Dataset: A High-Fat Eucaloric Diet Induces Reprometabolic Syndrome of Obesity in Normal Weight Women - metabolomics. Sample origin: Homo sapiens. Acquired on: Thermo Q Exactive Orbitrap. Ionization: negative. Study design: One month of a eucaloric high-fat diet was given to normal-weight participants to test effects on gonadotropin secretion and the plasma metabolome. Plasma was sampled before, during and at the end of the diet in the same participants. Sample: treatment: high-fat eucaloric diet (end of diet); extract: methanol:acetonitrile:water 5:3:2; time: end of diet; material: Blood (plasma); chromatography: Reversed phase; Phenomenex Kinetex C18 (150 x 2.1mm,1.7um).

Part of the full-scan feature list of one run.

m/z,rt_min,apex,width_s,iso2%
619.289,1.89,2.6e5,2,-
116.923,1.89,1.9e5,13,-
321.174,1.89,1.3e5,2,-
321.211,1.89,1.1e5,1,-
480.310,1.89,9.5e4,9,-
218.950,1.89,8.8e4,7,-
205.073,1.89,7.1e4,6,-
119.060,1.89,6.6e4,5,-
253.144,1.89,6.3e4,4,-
190.073,1.89,6.1e4,3,-
116.893,1.89,5.7e4,10,-
99.007,1.89,5.3e4,9,-
160.892,1.89,4.4e4,3,-
608.320,1.90,3.8e5,6,-
248.080,1.90,3.4e5,3,-
129.054,1.90,2.9e5,18,-
115.039,1.90,2.6e5,23,-
551.254,1.90,2.4e5,2,-
99.924,1.90,2.4e5,16,-
118.931,1.90,2.3e5,15,-
452.279,1.90,2.1e5,4,-
595.290,1.90,2.0e5,2,-
116.923,1.90,2.0e5,8,-
87.044,1.90,1.5e5,26,-
704.379,1.90,1.4e5,3,-
253.093,1.90,1.3e5,5,-
806.499,1.90,1.1e5,9,-
512.299,1.90,9.5e4,4,-
194.103,1.90,9.1e4,7,-
622.335,1.90,8.7e4,6,-
122.974,1.90,8.6e4,11,-
169.086,1.90,7.6e4,13,-
636.351,1.90,6.5e4,6,-
557.329,1.90,6.3e4,5,-
734.413,1.90,5.2e4,1,-
225.062,1.90,3.5e5,2,-
243.160,1.90,3.0e5,4,-
257.995,1.90,2.9e5,2,-
211.046,1.90,2.6e5,2,-
182.988,1.90,1.9e5,5,-
101.059,1.90,1.8e5,27,-
595.495,1.90,1.8e5,7,-
220.021,1.90,1.6e5,2,-
135.894,1.90,1.6e5,10,-
116.931,1.90,1.2e5,16,-
166.040,1.90,1.1e5,1,-
241.039,1.90,1.1e5,3,-
127.039,1.90,9.2e4,17,-
566.346,1.90,9.2e4,6,-
116.922,1.90,7.3e4,18,-
100.984,1.90,6.7e4,5,-
167.037,1.90,6.4e4,1,-
213.186,1.90,5.7e4,18,-
136.890,1.91,3.8e5,10,-
297.244,1.91,1.1e5,8,-
132.899,1.91,8.4e4,10,-
113.023,1.91,6.7e4,20,-
221.131,1.91,6.2e4,6,-
263.129,1.91,5.0e4,2,-
353.201,1.91,3.9e5,2,-
479.284,1.91,6.8e4,2,-
99.044,1.91,5.6e4,4,-
556.326,1.92,1.9e5,6,-
542.337,1.92,1.5e5,6,-
172.040,1.92,1.4e5,2,-
223.028,1.92,1.1e5,3,-
141.985,1.92,6.0e4,5,-
305.161,1.92,5.1e4,2,-
397.227,1.92,1.7e5,2,-
156.066,1.92,1.3e5,2,-
261.026,1.92,7.0e4,5,-
161.913,1.92,5.3e4,4,-
138.018,1.93,2.7e5,5,-
305.216,1.93,1.5e5,2,-
323.190,1.93,1.1e5,2,-
313.115,1.93,9.0e4,6,-
85.028,1.93,8.7e4,30,-
255.160,1.93,7.8e4,11,-
441.253,1.93,6.8e4,1,-
229.181,1.93,5.0e4,3,-
151.039,1.94,1.2e5,3,-
305.180,1.94,9.5e4,3,-
597.305,1.94,8.4e4,2,-
183.102,1.94,6.9e4,8,-
449.130,1.94,5.8e4,3,-
393.172,1.94,5.5e4,1,-
157.068,1.94,4.6e4,3,-
201.149,1.94,1.9e5,4,-
882.529,1.94,1.4e5,10,-
720.898,1.94,7.1e4,2,-
857.676,1.94,5.4e4,3,-
251.113,1.94,5.2e4,5,-
349.205,1.94,3.9e4,2,-
327.218,1.94,3.5e4,2,-
303.200,1.95,3.0e5,2,-
162.099,1.95,1.5e5,7,-
223.125,1.95,1.5e5,7,-
305.033,1.95,1.1e5,6,-
284.104,1.95,6.8e4,5,-
101.932,1.95,6.3e4,11,-
209.109,1.95,6.1e4,6,-
295.086,1.95,5.1e4,4,-
149.060,1.95,5.0e4,6,-
524.336,1.95,4.9e4,4,-
407.208,1.95,2.7e5,2,-
307.195,1.95,1.7e5,3,-
329.197,1.95,4.9e4,4,-
337.206,1.96,2.0e5,2,-
588.331,1.96,1.2e5,4,-
782.499,1.96,1.1e5,9,-
265.148,1.96,7.9e4,2,-
189.058,1.96,4.0e4,4,-
235.101,1.96,3.6e4,6,-
150.001,1.96,2.6e5,2,-
500.279,1.96,1.5e5,10,-
758.498,1.96,9.7e4,11,-
433.263,1.96,7.7e4,6,-
602.347,1.96,6.6e4,4,-
125.023,1.96,5.5e4,20,-
526.294,1.96,5.4e4,2,-
238.097,1.96,4.6e4,3,-
297.120,1.97,2.7e5,6,-
208.105,1.97,2.1e5,7,-
161.035,1.97,1.2e5,2,-
381.232,1.97,1.1e5,2,-
809.517,1.97,1.1e5,9,-
311.187,1.97,4.5e4,2,-
222.121,1.98,4.2e5,7,-
832.514,1.98,3.3e5,10,-
854.498,1.98,3.1e5,11,-
879.502,1.98,3.0e5,10,-
590.347,1.98,1.8e5,4,-
810.529,1.98,1.8e5,10,-
199.133,1.98,1.8e5,4,-
580.326,1.98,1.8e5,5,-
747.567,1.98,1.8e5,12,-
881.517,1.98,1.5e5,10,-
784.514,1.98,1.4e5,10,-
604.363,1.98,1.2e5,4,-
666.400,1.98,1.0e5,13,-
883.533,1.98,1.0e5,8,-
506.325,1.98,1.0e5,7,-
528.310,1.98,9.5e4,10,-
885.550,1.98,9.4e4,17,-
850.524,1.98,9.0e4,10,-
636.262,1.98,8.7e4,4,-
830.498,1.98,8.1e4,11,-
652.384,1.98,7.8e4,10,-
92.727,1.98,7.4e4,10,-
848.509,1.98,7.2e4,8,-
353.217,1.98,6.7e4,3,-
284.195,1.98,4.8e4,4,-
213.149,1.98,2.3e5,9,-
321.211,1.98,1.6e5,2,-
269.176,1.98,9.0e4,11,-
417.232,1.98,8.0e4,11,-
373.242,1.98,7.2e4,10,-
680.415,1.98,6.0e4,8,-
277.185,1.98,3.3e4,3,-
257.176,1.99,2.2e5,3,-
524.279,1.99,1.6e5,16,-
142.019,1.99,1.4e5,17,-
419.248,1.99,1.4e5,7,-
152.034,1.99,1.4e5,3,-
277.145,1.99,1.2e5,2,-
761.582,1.99,1.1e5,19,-
351.221,1.99,7.5e4,2,-
425.258,1.99,7.3e4,2,-
528.274,1.99,6.8e4,5,-
483.245,1.99,5.3e4,5,-
225.113,1.99,4.8e4,4,-
473.283,1.99,3.3e5,2,-
283.192,1.99,2.5e5,11,-
632.319,1.99,2.4e5,5,-
808.514,1.99,2.1e5,10,-
526.316,1.99,8.9e4,8,-
343.071,1.99,7.6e4,7,-
257.133,1.99,5.8e4,7,-
419.230,1.99,5.6e4,5,-
884.537,1.99,4.2e4,3,-
92.839,1.99,3.9e4,3,-
880.512,2.00,2.8e5,10,-
802.561,2.00,2.6e5,23,-
407.283,2.00,1.3e5,20,-
748.569,2.00,1.1e5,10,-
524.148,2.00,9.0e4,7,-
504.310,2.00,8.1e4,5,-
857.515,2.00,7.0e4,11,-
168.021,2.00,6.3e4,1,-
431.247,2.00,4.5e4,8,-
501.282,2.00,3.9e4,4,-
357.087,2.00,3.7e4,2,-
211.127,2.00,1.3e5,10,-
804.576,2.00,1.3e5,23,-
299.198,2.00,1.0e5,2,-
646.335,2.00,9.8e4,5,-
497.129,2.00,8.9e4,6,-
498.263,2.00,8.4e4,3,-
272.187,2.00,6.9e4,1,-
435.242,2.00,6.3e4,11,-
270.208,2.01,1.6e5,3,-
199.170,2.01,1.2e5,6,-
792.580,2.01,4.0e4,3,-
144.922,2.02,3.0e5,13,-
343.213,2.02,1.3e5,3,-
433.237,2.02,7.1e4,5,-
281.176,2.02,6.0e4,7,-
268.192,2.02,4.8e4,7,-
506.289,2.02,3.9e4,4,-
521.119,2.03,5.9e4,6,-
297.047,2.03,2.1e5,2,-
209.118,2.03,1.5e5,11,-
501.111,2.03,1.2e5,15,-
315.058,2.03,6.6e4,2,-
599.321,2.03,6.3e4,3,-
805.580,2.03,6.2e4,17,-
256.846,2.03,4.9e4,7,-
906.531,2.03,4.0e4,2,-
169.061,2.03,2.9e4,2,-
215.165,2.04,3.2e5,11,-
582.378,2.04,3.0e5,12,-
503.109,2.04,2.7e5,9,20
215.051,2.04,1.7e5,3,-
421.263,2.04,1.4e5,18,-
153.091,2.04,1.1e5,4,-
116.924,2.04,1.1e5,2,-
828.577,2.04,7.9e4,18,-
507.157,2.04,6.5e4,8,-
626.347,2.04,5.7e4,3,-
389.237,2.04,4.7e4,13,-
313.166,2.04,4.0e4,6,-
667.403,2.04,3.4e4,3,-
160.935,2.04,5.7e4,22,-
569.366,2.06,1.5e5,11,-
191.107,2.06,1.4e5,4,-
311.118,2.06,9.5e4,8,-
262.976,2.06,4.9e4,7,-
566.347,2.06,2.8e5,8,-
358.124,2.06,9.2e4,8,-
612.331,2.06,9.1e4,5,-
538.315,2.06,8.1e4,7,-
237.150,2.06,7.7e4,3,-
581.366,2.06,7.6e4,9,-
299.187,2.06,7.4e4,3,-
291.160,2.06,6.8e4,4,-
552.331,2.06,5.2e4,6,-
331.192,2.06,4.5e4,3,-
145.922,2.06,3.7e4,6,-
285.066,2.07,1.7e5,2,-
224.027,2.07,1.6e5,2,-
225.025,2.07,1.3e5,2,-
91.021,2.07,7.1e4,2,-
286.203,2.07,1.1e5,3,-
272.187,2.07,6.1e4,2,-
141.066,2.07,5.4e4,7,-
295.192,2.07,5.3e4,5,-
209.004,2.07,4.0e4,6,-
857.676,2.07,3.4e4,4,-
580.362,2.08,2.7e5,13,-
431.177,2.08,2.1e5,4,-
271.192,2.08,1.3e5,3,-
215.009,2.08,9.3e4,37,-
155.107,2.08,8.7e4,6,-
248.960,2.08,7.1e4,12,-
371.226,2.08,5.7e4,16,-
445.192,2.08,5.0e4,3,-
359.119,2.08,4.8e4,4,-
886.554,2.08,4.4e4,5,-
119.034,2.08,3.3e5,31,-
497.168,2.08,7.6e4,8,-
319.195,2.08,4.7e4,8,-
826.560,2.08,3.5e4,2,-
422.150,2.08,3.5e4,3,-
162.953,2.09,3.7e5,2,-
116.924,2.09,8.1e4,2,-
167.107,2.10,2.6e5,4,-
421.148,2.10,1.4e5,12,-
404.256,2.10,9.4e4,14,-
411.385,2.10,8.9e4,6,-
223.134,2.10,7.1e4,8,-
391.234,2.10,4.2e4,5,-
371.139,2.11,1.6e5,7,-
277.145,2.11,1.3e5,3,-
357.229,2.11,4.8e4,5,-
282.208,2.11,2.8e5,5,-
359.263,2.11,1.8e5,9,-
117.019,2.11,7.5e4,3,-
422.257,2.11,7.2e4,9,-
92.032,2.11,7.2e4,3,-
211.073,2.11,7.0e4,5,-
151.061,2.11,7.0e4,4,-
66.008,2.11,6.6e4,3,-
123.066,2.11,5.6e4,3,-
94.028,2.11,5.4e4,3,-
157.061,2.11,3.8e4,3,-
419.284,2.12,3.7e5,9,-
468.191,2.12,2.6e5,10,-
385.171,2.12,1.2e5,9,-
219.102,2.12,9.7e4,2,-
493.336,2.12,7.7e4,2,-
353.184,2.12,7.5e4,9,-
480.310,2.12,7.3e4,10,-
405.250,2.12,6.2e4,9,-
207.139,2.12,6.0e4,2,-
448.171,2.12,1.0e5,3,-
384.177,2.13,2.7e5,9,-
368.163,2.13,9.0e4,9,-
333.209,2.13,6.5e4,12,-
403.253,2.14,3.5e5,12,-
419.152,2.14,3.5e5,12,-
417.268,2.14,2.4e5,16,-
309.207,2.14,1.6e5,5,-
467.252,2.14,9.4e4,11,-
371.066,2.14,9.1e4,2,-
435.278,2.14,7.8e4,16,-
319.177,2.14,4.9e4,8,-
502.112,2.14,4.3e4,2,-
211.134,2.14,2.4e5,3,-
460.206,2.14,9.9e4,4,-
297.207,2.14,5.8e4,8,-
229.181,2.15,2.5e5,6,-
481.266,2.15,6.6e4,11,-
473.218,2.15,3.6e5,4,-
285.207,2.15,2.1e5,3,-
357.247,2.15,1.2e5,20,-
425.131,2.15,1.1e5,13,-
339.236,2.15,1.0e5,16,-
487.419,2.15,8.9e4,2,-
463.328,2.15,7.0e4,1,-
367.198,2.15,5.2e4,7,-
225.110,2.16,8.5e4,1,-
740.516,2.16,5.5e4,7,-
459.203,2.16,3.5e5,4,-
504.164,2.17,2.0e5,8,-
371.244,2.17,8.5e4,3,-
474.880,2.17,8.5e4,1,-
327.218,2.17,6.4e4,6,-
354.203,2.17,9.6e4,17,-
505.160,2.17,7.5e4,8,-
409.263,2.17,4.8e4,3,-
779.565,2.17,4.3e4,10,-
612.332,2.17,4.0e4,3,-
91.021,2.18,2.1e5,1,-
433.152,2.18,1.8e5,7,-
431.177,2.18,1.7e5,4,-
818.591,2.18,1.1e5,22,-
225.149,2.18,9.9e4,3,-
241.217,2.18,7.9e4,30,-
377.255,2.18,4.3e4,6,-
816.577,2.19,1.9e5,21,-
347.263,2.19,4.3e4,4,-
315.075,2.19,3.7e5,2,-
297.047,2.19,1.6e5,2,-
253.181,2.19,1.3e5,2,-
359.084,2.19,1.2e5,2,-
257.212,2.19,8.5e4,4,-
375.258,2.19,6.2e4,18,-
84.725,2.19,5.3e4,8,-
724.526,2.19,4.1e4,2,-
255.197,2.20,1.6e5,10,-
343.268,2.20,9.5e4,16,-
389.257,2.20,6.0e4,7,-
617.483,2.20,5.0e4,2,-
159.938,2.20,5.3e4,4,-
390.277,2.21,1.1e5,19,-
545.264,2.21,1.1e5,27,-
507.369,2.21,7.3e4,6,-
792.578,2.21,7.0e4,7,-
819.596,2.21,4.9e4,9,-
257.176,2.21,3.1e5,2,-
405.305,2.21,2.3e5,14,-
129.975,2.21,7.2e4,11,-
241.181,2.22,3.0e5,8,-
315.254,2.22,1.3e5,3,-
611.405,2.23,8.9e4,11,-
299.223,2.23,8.6e4,3,-
367.224,2.23,7.7e4,6,-
653.359,2.23,5.2e4,5,-
391.289,2.23,4.1e5,16,-
453.323,2.23,1.3e5,2,-
501.435,2.23,1.2e5,2,-
367.214,2.24,2.2e5,14,-
239.126,2.24,1.2e5,2,-
477.344,2.24,1.0e5,2,-
293.213,2.24,7.3e4,2,-
135.075,2.24,6.8e4,6,-
744.547,2.24,6.5e4,12,-
127.050,2.25,1.7e5,12,-
221.154,2.25,9.8e4,3,-
468.235,2.25,8.8e4,23,-
267.197,2.25,7.8e4,6,-
122.054,2.25,6.9e4,3,-
238.110,2.25,6.6e4,3,-
267.100,2.25,6.1e4,5,-
243.196,2.25,2.3e5,7,-
237.150,2.25,2.0e5,2,-
307.194,2.25,1.5e5,16,-
449.295,2.25,1.4e5,9,-
295.228,2.25,1.3e5,4,-
404.292,2.25,1.1e5,16,-
